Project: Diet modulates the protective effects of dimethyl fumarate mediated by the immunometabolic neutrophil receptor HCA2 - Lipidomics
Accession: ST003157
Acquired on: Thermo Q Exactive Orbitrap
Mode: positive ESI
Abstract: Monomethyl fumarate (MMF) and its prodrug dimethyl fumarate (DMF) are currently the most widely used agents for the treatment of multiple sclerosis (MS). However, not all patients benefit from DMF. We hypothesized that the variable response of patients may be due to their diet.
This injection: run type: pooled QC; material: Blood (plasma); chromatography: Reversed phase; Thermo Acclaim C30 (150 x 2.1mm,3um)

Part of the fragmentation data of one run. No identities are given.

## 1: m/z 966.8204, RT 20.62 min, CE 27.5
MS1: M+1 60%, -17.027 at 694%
91.9498   100
184.1535   31
516.8521   31
312.7335   27
102.1265   25
128.0609   20

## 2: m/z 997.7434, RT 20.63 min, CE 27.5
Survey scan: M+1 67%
929.7614   100
91.9524   78
625.5131   11
628.9412   9
160.2033   9
108.9272   7
129.0937   7

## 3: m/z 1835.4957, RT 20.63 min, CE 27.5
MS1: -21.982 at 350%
953.7628   100
521.8875   34
904.7740   33
199.6219   28
492.6425   28
288.5590   28
317.6342   23
213.8079   23
162.5786   21

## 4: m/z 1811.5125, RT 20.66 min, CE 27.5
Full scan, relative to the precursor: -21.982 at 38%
929.7629   100
903.7480   90
904.7510   37
930.7671   32
239.0956   18
647.5068   15
299.0631   13
187.2139   11
270.3043   11
225.0453   11
349.9578   10
226.9822   10
165.8804   9
211.9892   9
218.5625   8
165.2839   8
172.9760   7
136.7084   7

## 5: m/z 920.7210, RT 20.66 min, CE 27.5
91.9532   100
835.7547   41
473.0809   26
128.9528   23
85.1070   20
149.1327   18
80.0529   17
69.9970   16
95.0313   16

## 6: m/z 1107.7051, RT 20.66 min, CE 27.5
158.9646   100
90.9770   97
226.9528   64
91.9498   57
166.1605   21
402.9391   20
521.8464   18
91.9549   17

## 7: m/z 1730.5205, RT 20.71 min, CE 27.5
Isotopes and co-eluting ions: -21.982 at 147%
577.5212   100
575.5041   49
603.5377   34
549.4913   33
578.5262   32
625.5272   26
601.5268   26
203.1799   19
265.2516   17
339.2900   15
587.6644   14
973.6365   13
135.1169   13
599.5121   13
536.8539   12
599.1779   12
449.1526   11
269.2271   10

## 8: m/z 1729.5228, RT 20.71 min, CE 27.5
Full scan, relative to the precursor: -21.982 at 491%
577.5214   100
549.4907   42
603.5418   27
575.5103   26
601.5288   22
651.5412   21
890.4408   21
939.1058   20
640.4634   20
385.8753   17
265.2534   16
312.9964   15
409.9666   15
166.7365   14
203.1807   14
128.1348   12
161.5038   12
131.9536   10

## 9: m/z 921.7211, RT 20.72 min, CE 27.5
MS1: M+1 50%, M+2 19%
853.7295   100
91.9530   26
571.4743   9
599.5034   7
575.5056   7
83.0860   7
336.6949   6
378.1923   6
387.2607   6
80.9657   5

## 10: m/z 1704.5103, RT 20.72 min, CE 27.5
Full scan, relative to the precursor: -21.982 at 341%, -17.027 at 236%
577.5204   100
575.5020   88
601.5211   64
549.4891   50
551.5015   40
265.4360   34
297.9548   33
287.2378   31
226.9583   29
124.0605   21

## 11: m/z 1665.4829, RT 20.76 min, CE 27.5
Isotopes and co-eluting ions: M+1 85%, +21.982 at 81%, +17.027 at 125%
853.7299   100
834.7593   58
597.4882   12
570.5548   9
575.5067   8
854.7446   7
592.5298   7
465.8945   6
406.7658   5
358.0205   5
188.9457   5
282.2742   5
143.3425   4
198.7829   4
175.0091   3
149.6147   3
114.6947   3
137.9004   3

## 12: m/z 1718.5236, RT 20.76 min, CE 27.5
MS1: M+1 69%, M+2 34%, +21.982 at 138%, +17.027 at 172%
905.7597   100
906.7634   67
834.7497   31
623.5090   23
835.7682   22
601.5240   12
625.5221   11
624.5036   8
570.5511   6
255.7232   5
164.4260   4

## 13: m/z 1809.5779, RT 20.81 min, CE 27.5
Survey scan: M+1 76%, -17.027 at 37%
601.5237   100
603.5369   93
577.5255   57
627.5406   36
629.5577   34
578.5233   30
604.5457   30
575.5048   23
602.5341   23
135.1174   20
599.5069   18
339.2920   18
263.2388   16
923.7582   16
581.7740   14
137.1333   12
228.3233   11
166.1984   9

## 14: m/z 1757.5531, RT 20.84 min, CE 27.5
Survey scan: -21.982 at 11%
601.5210   100
603.5365   60
575.5050   46
577.5209   43
602.5242   32
604.5403   19
599.5062   14
578.5253   14
263.2377   14
576.5096   13
265.2528   13
121.1015   8
123.1171   8
339.2912   7
135.1173   7
627.5346   7
337.2738   5
245.2269   5

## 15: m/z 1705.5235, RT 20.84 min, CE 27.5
575.5050   100
577.5209   62
601.5199   51
576.5085   34
551.5032   24
578.5228   19
602.5241   19
549.4879   18
603.5370   15
239.2378   12
263.2373   10
265.2533   9
552.5095   9
123.1166   7
313.2753   7
550.4944   7
135.1170   5
604.5417   5

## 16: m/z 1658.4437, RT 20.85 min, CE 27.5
879.7397   100
880.7415   75
854.7353   35
827.7173   33
597.4905   29
853.7319   26
595.2604   18
802.6939   18
801.6978   16
837.7301   15
382.0936   15
505.4075   13
156.0321   9
125.3977   8
178.4385   8
132.7661   8

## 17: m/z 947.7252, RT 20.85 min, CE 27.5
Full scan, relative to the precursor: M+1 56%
879.7442   100
623.5007   11
91.9538   9
599.5029   7
597.4843   7
577.5184   6
601.5214   5
575.4960   5
90.9768   4
230.8177   3
182.9548   3
268.1820   3
95.0859   3
165.0283   3
123.1169   3

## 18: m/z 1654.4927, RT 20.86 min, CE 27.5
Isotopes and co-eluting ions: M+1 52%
577.5219   100
575.5043   83
551.5046   78
1206.9011   52
1270.3273   46
180.2752   32
249.0802   31

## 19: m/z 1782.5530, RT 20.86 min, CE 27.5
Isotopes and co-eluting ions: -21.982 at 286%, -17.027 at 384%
577.5245   100
601.5219   55
879.0778   50
947.8752   44
514.9520   42
616.0396   41
544.3880   41
418.6768   34
260.8329   33
288.7323   30
306.7061   29
221.5905   29
145.1128   23
130.6712   22
136.1916   20
127.4702   20

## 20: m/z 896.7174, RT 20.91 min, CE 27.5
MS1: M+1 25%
91.9527   100
372.7711   22
264.2719   22
515.7123   21
180.2103   21
126.8532   21
434.1685   21
638.9078   20
178.0060   20
444.0586   20

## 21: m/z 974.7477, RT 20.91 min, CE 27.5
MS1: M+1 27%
906.7593   100
91.9490   41
293.1580   14
591.8842   13
85.9342   11
82.9790   10

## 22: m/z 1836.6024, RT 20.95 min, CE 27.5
1621.4243   100
339.2914   99
1676.1682   92
601.5143   91
577.5236   84
403.2636   70
381.5779   68
199.7551   67
222.9177   61
159.7779   55
135.1154   42
138.3668   40

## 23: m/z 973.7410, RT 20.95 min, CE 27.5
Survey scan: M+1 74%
905.7629   100
91.9530   38
625.5203   9
227.9377   8
456.9438   8
69.9144   8
72.0595   7
87.1078   7

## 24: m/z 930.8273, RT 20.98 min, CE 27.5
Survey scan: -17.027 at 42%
95.0860   100
81.0702   91
83.0860   74
91.9537   64
109.1016   62
580.5276   60
91.9485   56
69.0702   56
82.0734   55
121.1018   51
71.0859   50
341.2962   49
438.3499   44
218.1993   43
79.0542   43
135.1176   42
471.7097   41
294.3164   40

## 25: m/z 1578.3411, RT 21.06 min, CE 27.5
881.7596   100
882.7631   99
599.5028   19
625.5173   13
577.5220   13
600.5079   9
603.5339   9
626.5211   7
578.5256   7
604.5434   5
720.5830   3
351.2315   3
719.5771   3

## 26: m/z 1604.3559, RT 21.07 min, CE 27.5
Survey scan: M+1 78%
907.7748   100
625.5183   24
603.5378   13
1519.2158   6
1117.0658   4
623.4158   4
834.5668   3
515.3589   3
414.4932   3
367.8491   3
162.1566   3
205.3154   3
236.7514   2
171.1727   2
177.1747   2
149.5709   2

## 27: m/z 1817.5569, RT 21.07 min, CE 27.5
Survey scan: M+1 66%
957.7968   100
931.7764   60
958.8026   50
932.7896   31
1512.1360   25
1216.5288   24
603.5339   22
330.9160   21
277.8177   19
428.3167   19
474.9724   19
158.0524   13
179.5310   13
177.4037   13
137.4953   11
126.0505   10

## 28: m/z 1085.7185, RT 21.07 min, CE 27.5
90.9769   100
158.9646   91
91.9494   26
226.9529   23
91.9557   12
417.2483   10
448.3574   9
228.9072   9
923.2615   9
523.0259   8
228.2577   8

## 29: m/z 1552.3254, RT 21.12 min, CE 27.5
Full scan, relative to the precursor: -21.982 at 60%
855.7444   100
599.5027   14
577.5231   12
573.4890   7
551.5074   7
855.9066   6
719.5718   6
885.6723   5
498.6197   4
279.0799   3
315.2673   3
132.7645   3
117.8361   2
115.0922   2

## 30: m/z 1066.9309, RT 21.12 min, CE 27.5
184.0745   100
91.9504   52
816.7680   23
91.9557   20
902.9501   18
79.9048   15

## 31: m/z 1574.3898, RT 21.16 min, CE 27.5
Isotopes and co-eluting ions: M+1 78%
577.5194   100
578.5253   57
603.5402   33
604.5415   29
1507.2441   22
917.5610   19
1330.2655   19
874.0872   19
496.3693   18
455.6303   18
260.4579   16
166.4989   15
180.4816   12
133.6728   12
189.7157   11
159.7502   10
125.3116   10

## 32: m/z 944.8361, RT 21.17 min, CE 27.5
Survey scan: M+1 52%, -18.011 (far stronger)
91.9507   100
823.4246   21
185.1478   21
127.1107   19
231.2613   18

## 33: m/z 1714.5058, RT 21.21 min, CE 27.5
881.7643   100
743.9740   55
366.6680   51
348.9354   50
309.8912   50
217.6726   41
266.0671   41
162.8486   40
220.7210   39
163.9907   38
146.3033   37
166.3818   37

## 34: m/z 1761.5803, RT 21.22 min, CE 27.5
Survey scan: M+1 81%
481.6351   100
600.8373   87
529.8777   83
192.2636   75
204.0178   71

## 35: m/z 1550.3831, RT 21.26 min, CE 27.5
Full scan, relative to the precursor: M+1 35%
577.5185   100
603.5309   39
578.5264   37
604.5404   26
1061.0662   22
1155.2954   22
1216.6008   21
418.1188   17
373.6039   17
238.5058   17
231.8591   16
316.4292   15
206.7237   15
264.9300   14
162.3933   11
135.1170   11
163.4707   11
119.7875   10

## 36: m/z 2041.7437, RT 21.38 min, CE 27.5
695.5763   100
327.2302   36
696.5792   27
369.3560   4
328.2355   3

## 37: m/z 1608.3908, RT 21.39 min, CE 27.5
909.7911   100
935.8141   73
910.7972   72
936.8160   67
627.5408   21
1203.5283   17
625.5181   17
1577.8065   14
1063.9204   13
654.5533   13
653.5563   13
511.1308   13
553.8952   12
1276.7516   11
657.8568   11
401.9139   10
143.2764   9
210.7440   8

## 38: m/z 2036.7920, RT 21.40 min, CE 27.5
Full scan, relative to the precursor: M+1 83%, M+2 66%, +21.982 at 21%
369.3527   100
1224.5377   18
674.6860   18
880.4951   15
168.4692   9
159.6545   9

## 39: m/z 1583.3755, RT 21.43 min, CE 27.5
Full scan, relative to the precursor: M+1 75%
909.7861   100
910.7990   97
884.7839   40
883.7706   33
1073.5906   26
1299.4778   23
592.2465   22
414.8308   22
1216.9565   22
628.5333   20
411.8618   17
364.2666   16
201.8073   15
200.9978   13
195.6335   13
154.3016   11

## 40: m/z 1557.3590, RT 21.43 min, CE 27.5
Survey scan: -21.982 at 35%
884.7791   100
883.7805   79
1048.1799   30
957.8381   29
1487.8051   28
779.2960   26
269.7425   23
375.9413   22
596.4326   22
576.6578   22
218.9234   19
507.1577   19
168.2930   15
174.7809   14
113.5158   11
120.3412   10

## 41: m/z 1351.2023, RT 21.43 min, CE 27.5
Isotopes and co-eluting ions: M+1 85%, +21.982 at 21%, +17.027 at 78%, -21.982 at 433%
369.3534   100
258.5117   30
168.8435   28
233.6013   27

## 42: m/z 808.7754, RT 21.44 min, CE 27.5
91.9485   100
91.9544   75
611.7147   48
182.9846   42
553.5104   40
57.0704   38

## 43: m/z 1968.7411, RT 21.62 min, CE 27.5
671.5760   100
303.2302   31
672.5791   23
697.5912   10
369.3520   5
329.2455   4
370.3565   3
304.2341   3
698.5964   3

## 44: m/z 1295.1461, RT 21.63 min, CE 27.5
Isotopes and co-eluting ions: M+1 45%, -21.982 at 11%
671.5758   100
672.5798   86
303.2305   56
698.5951   56
329.2455   45
697.5934   45
91.9514   38
304.2339   20
330.2479   12
369.3546   10
843.3447   7
655.6986   6
182.1321   6
327.9344   5

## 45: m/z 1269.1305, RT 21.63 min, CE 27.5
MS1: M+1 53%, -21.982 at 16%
671.5743   100
672.5804   87
303.2302   63
91.9523   41
304.2334   14
671.4622   7
369.3548   6
259.2460   4
329.1278   4
177.0678   4
111.9071   4

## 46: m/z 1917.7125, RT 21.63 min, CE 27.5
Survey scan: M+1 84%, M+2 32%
671.5759   100
303.2300   38
672.5801   26
369.3523   5
697.5948   4
304.2348   3
665.8049   3
1109.9513   3
1250.4696   2
433.7210   2
869.3691   2
370.3552   2
437.4406   2

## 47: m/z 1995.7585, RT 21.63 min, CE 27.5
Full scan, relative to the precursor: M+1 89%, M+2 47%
697.5911   100
671.5756   73
329.2454   37
303.2296   25
698.5943   23
672.5792   18
369.3528   6
671.4632   4
370.3582   3
330.2492   3
161.1323   3
243.2096   2
953.0382   2
371.3623   2

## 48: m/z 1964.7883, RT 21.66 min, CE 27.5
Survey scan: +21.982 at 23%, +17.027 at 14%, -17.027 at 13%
369.3521   100
370.3566   12
161.1328   10
147.1169   10
243.2110   7
175.1484   7
135.1168   6
215.1798   5
287.2742   4
149.1326   4
229.1961   3
257.2259   3
1178.2448   3
163.1482   3
764.4648   2
233.2265   2
380.1054   2
273.2595   2

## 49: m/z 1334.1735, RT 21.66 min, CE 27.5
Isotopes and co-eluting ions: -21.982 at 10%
671.5765   100
697.5920   83
303.2303   78
685.5919   73
329.2463   47
369.3541   10
161.1333   7
175.1480   6
307.3432   6
514.7391   5
166.9572   5

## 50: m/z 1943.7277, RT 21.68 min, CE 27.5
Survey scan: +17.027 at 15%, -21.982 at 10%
671.5764   100
303.2298   43
697.5885   42
672.5826   27
329.2467   19
369.3517   15
817.0496   11
680.9493   9
266.8335   8
371.6724   8
477.3480   8
317.4136   8
318.7583   7
252.3130   7
135.1165   6

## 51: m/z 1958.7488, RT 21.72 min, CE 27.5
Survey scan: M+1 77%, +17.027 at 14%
671.5753   100
672.5773   51
303.2303   36
697.5906   31
329.2443   18
685.6005   18
698.5949   17
673.5884   14
699.6071   13
444.2524   12
695.9933   11
340.0610   11
455.1216   9
413.0374   9
268.2025   9
216.2700   8
151.7587   6
150.2586   5

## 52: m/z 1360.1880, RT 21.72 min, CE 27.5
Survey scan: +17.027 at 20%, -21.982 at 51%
697.5903   100
329.2462   76
382.8293   29
221.1914   28
236.9659   28
170.0922   28
630.4000   28
241.0916   26

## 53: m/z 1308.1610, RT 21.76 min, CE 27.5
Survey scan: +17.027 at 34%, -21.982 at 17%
671.5768   100
303.2300   63
697.5876   38
91.9526   33
329.2439   15
659.5810   15
369.3526   13
719.2892   11
462.3021   10
111.0195   10
180.0477   9
320.9678   9

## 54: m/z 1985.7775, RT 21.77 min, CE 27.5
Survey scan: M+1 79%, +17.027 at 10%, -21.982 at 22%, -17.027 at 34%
369.3527   100
303.2323   80
1106.1759   80
1804.1462   78
573.4036   61
671.5767   61
417.6020   60
459.7860   57
317.0485   49
170.2915   42
139.6110   40
145.5832   34

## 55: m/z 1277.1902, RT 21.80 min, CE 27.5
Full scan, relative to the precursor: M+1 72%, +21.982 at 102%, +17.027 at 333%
91.9542   100
91.9478   56
369.3533   41
1119.9257   28
179.8532   26
619.7097   26
680.6312   25
158.9985   24
780.0757   23
338.2488   22
551.4167   21

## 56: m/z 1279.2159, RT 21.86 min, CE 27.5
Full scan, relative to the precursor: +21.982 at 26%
91.9509   100
369.3535   46
370.3540   26
161.1331   12
619.0279   10
1174.0358   10
176.0131   9
371.7612   9
291.9733   9
103.9368   8

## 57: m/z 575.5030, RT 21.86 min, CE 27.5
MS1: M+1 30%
91.9519   100
95.0856   68
109.1018   54
57.0703   49
97.1019   39
71.0858   38
83.0856   37
98.9855   30
103.9971   30

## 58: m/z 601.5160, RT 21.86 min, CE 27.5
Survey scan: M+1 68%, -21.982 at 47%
91.9495   100
81.0704   91
95.0862   74
91.9547   58
97.1015   46
133.1715   36
67.0550   35
59.9137   32
62.0663   32

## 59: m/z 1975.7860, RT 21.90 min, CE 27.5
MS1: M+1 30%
673.5914   100
305.2458   38
674.5947   23
369.3523   20
370.3557   7
306.2496   4
371.3597   3
161.1327   3
147.1164   2

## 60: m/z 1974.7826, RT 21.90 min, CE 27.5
673.5914   100
369.3524   43
370.3558   34
305.2456   33
371.3589   13
161.1331   7
147.1172   7
243.2112   4
175.1481   3
203.1802   3
189.1635   3
215.1808   2
149.1331   2
372.3633   2
671.5771   2
244.2143   2
674.5944   2
305.2110   2

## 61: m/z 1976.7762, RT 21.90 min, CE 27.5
369.3525   100
673.5912   68
674.5950   42
305.2457   33
147.1172   10
161.1329   10
306.2496   8
675.5984   7
243.2111   6
175.1489   6
370.3556   5
189.1646   4
215.1799   4
287.2737   4
259.2429   4
257.2268   4
149.1329   4
233.2267   4

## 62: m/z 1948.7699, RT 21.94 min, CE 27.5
673.5912   100
305.2458   38
674.5950   24
369.3526   13
370.3565   4
647.5755   4
306.2488   3
147.1173   2

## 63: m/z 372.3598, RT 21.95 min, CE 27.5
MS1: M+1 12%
372.3630   100
148.1209   10
110.1048   10
136.1208   10
95.0858   9
81.0701   9
96.0893   9
162.1368   8
109.1013   7
82.0736   6
83.0858   6
123.1171   6
137.1246   6
150.1365   6
91.9522   5
149.1337   5
122.1051   5
217.1858   5

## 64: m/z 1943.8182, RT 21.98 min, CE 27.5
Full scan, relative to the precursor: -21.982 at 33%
369.3523   100
370.3554   14
147.1172   10
161.1329   10
135.1171   7
175.1485   6
243.2114   5
215.1801   4
287.2733   4
203.1798   4
189.1640   4
257.2267   4
259.2421   4
233.2269   4
149.1328   4
247.2426   2
273.2574   2
229.1964   2

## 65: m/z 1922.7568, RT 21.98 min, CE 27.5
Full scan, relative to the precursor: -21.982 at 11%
673.5910   100
305.2457   36
647.5762   26
674.5949   26
369.3528   13
279.2298   12
370.3546   6
648.5767   5
161.1321   3
147.1165   3
306.2490   2
135.1164   2

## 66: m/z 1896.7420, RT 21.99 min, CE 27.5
647.5751   100
279.2300   56
648.5775   27
369.3525   15
688.5987   9
370.3566   6
280.2337   5
320.2576   3
689.6077   3
147.1168   3
371.3595   2

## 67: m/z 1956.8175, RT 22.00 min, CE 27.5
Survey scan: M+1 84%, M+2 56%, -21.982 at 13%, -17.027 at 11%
680.6361   100
673.5916   92
305.2457   44
312.2900   42
681.6424   24
674.5958   21
369.3517   18
1785.2307   10
679.6348   8
555.0339   7
718.3417   7
366.0674   6
275.3551   6

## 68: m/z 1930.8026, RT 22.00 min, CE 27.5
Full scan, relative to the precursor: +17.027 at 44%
680.6348   100
312.2893   39
681.6358   25
647.5735   24
369.3547   21
279.2299   14
370.3563   8
313.2938   7
956.2513   7
647.4810   5
648.5741   5
543.5057   5
203.9188   4
161.1330   4

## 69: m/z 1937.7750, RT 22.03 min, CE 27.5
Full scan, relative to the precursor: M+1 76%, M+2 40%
673.5905   100
687.6047   92
305.2460   54
647.5818   25
674.5963   23
688.6020   20
369.3539   17
1443.6956   15
279.2301   15
383.3698   14
1332.8262   14
1334.8462   13
828.7206   12
669.9559   12
534.5491   11
250.0737   10
288.7917   9
173.2150   8

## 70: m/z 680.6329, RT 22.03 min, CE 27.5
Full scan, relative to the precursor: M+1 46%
91.9496   100
312.2901   53
91.9559   32
680.6349   31
369.3521   21
252.8042   18
470.2589   18
348.7753   17
369.0029   16

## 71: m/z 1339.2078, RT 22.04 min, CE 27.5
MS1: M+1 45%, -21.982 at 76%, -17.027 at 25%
305.2447   100
1203.2281   42
332.7559   38
467.5506   36
275.9848   31

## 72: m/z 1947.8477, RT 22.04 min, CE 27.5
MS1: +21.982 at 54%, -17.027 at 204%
369.3521   100
370.3556   54
671.5735   22
147.1169   14
793.0852   13
287.2729   13
371.3618   11
383.3709   11
303.2295   10
1101.7157   9
500.5880   9
663.2954   9
148.1199   9
518.7178   8
149.1327   8
175.1483   8
215.1795   8
161.1324   7

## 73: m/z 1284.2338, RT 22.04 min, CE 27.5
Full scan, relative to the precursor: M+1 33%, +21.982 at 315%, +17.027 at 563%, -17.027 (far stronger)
370.3554   100
91.9541   96
369.3533   88
147.1173   59
1042.0658   46
354.7965   41
767.5037   39
161.1322   39
541.2336   38
95.0863   37
336.4096   34
101.0057   33

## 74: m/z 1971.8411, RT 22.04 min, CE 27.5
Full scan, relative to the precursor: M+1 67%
369.3530   100
1560.6481   37
1702.2516   36
370.3578   33
812.0755   30
680.6409   29
367.5621   23
239.0487   21
198.1371   20
161.1317   18
